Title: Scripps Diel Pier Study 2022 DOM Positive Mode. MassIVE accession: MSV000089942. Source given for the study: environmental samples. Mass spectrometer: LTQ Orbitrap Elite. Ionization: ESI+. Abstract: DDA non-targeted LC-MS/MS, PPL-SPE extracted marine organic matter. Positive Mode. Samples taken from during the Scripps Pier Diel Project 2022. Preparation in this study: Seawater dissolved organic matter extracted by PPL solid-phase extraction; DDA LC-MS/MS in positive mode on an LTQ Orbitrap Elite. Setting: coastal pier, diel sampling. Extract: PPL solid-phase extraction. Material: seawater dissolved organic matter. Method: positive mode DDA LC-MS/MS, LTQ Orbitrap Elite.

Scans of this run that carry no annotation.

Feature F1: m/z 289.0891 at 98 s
	186.0212: 11
	229.1212: 7
	243.0445: 10
	245.0920: 5
	245.1282: 6
	257.1117: 6
	257.1335: 8
	261.1230: 6
	271.0758: 13
	271.1107: 17
	271.1324: 10
	289.0893: 1000

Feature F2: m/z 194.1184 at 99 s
	134.0599: 5
	135.0438: 7
	148.0753: 6
	162.0551: 5
	162.0917: 5
	166.0497: 5
	166.0855: 6
	176.0697: 8
	176.1062: 7
	194.1168: 1000

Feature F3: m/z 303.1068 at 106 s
	128.0699: 5
	186.0216: 9
	209.0913: 6
	229.0848: 5
	243.1357: 9
	257.0840: 6
	259.1431: 6
	271.0791: 14
	271.1287: 18
	275.1026: 9
	275.1395: 5
	285.0863: 12
	285.1187: 10
	285.1435: 13
	285.1859: 6
	303.1046: 1000

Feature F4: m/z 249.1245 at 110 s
	144.0804: 11
	158.0957: 18
	172.0990: 9
	187.1222: 234
	202.0853: 44
	204.1016: 8
	217.0635: 7
	221.0967: 7
	231.0425: 10
	231.0761: 14
	231.1120: 147
	232.1325: 7
	249.1226: 1000

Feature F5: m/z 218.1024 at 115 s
	126.0547: 48
	158.0813: 31
	172.1327: 47
	190.0493: 1000
	190.0865: 89
	190.1230: 36
	200.0709: 36
	200.1076: 42

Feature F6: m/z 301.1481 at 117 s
	171.0831: 7
	175.0748: 5
	199.0768: 5
	240.1225: 11
	255.1021: 6
	255.1369: 6
	283.1288: 14
	283.1631: 12
	301.1456: 1000

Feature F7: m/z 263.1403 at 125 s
	85.0255: 63
	85.0307: 55
	154.0515: 30
	204.0664: 34
	204.1026: 39
	205.0525: 94
	218.0802: 72
	218.1167: 124
	219.1130: 33
	220.1335: 33
	232.0960: 57
	232.1168: 34
	236.0909: 75
	246.0778: 99
	246.1115: 1000
	246.1487: 48
	247.1071: 35
	263.1384: 737

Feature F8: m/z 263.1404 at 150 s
	70.0661: 7
	86.0973: 9
	189.0886: 5
	203.0830: 9
	216.1004: 6
	217.1014: 8
	217.1367: 6
	218.1162: 6
	219.1125: 10
	219.1487: 6
	221.0954: 5
	227.0822: 7
	231.0770: 6
	231.1124: 66
	235.0766: 5
	235.1111: 10
	235.1433: 11
	245.0932: 61
	245.1279: 120
	246.0734: 5
	246.1111: 8
	263.1383: 1000

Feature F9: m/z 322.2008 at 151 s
	276.1239: 8
	290.1192: 5
	303.1341: 8
	304.1197: 12
	304.1558: 10
	305.1152: 7
	322.2021: 1000

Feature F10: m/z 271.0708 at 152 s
	197.0954: 8
	211.0742: 7
	211.1091: 13
	225.0899: 13
	225.1256: 11
	229.0871: 6
	229.1161: 12
	239.1023: 7
	243.1021: 8
	243.1153: 5
	253.0860: 7
	253.1193: 17
	253.1578: 7
	271.0711: 1000

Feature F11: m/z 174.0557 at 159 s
	146.0596: 389
	174.0548: 1000

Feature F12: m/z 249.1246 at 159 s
	231.1122: 808
	249.1231: 1000
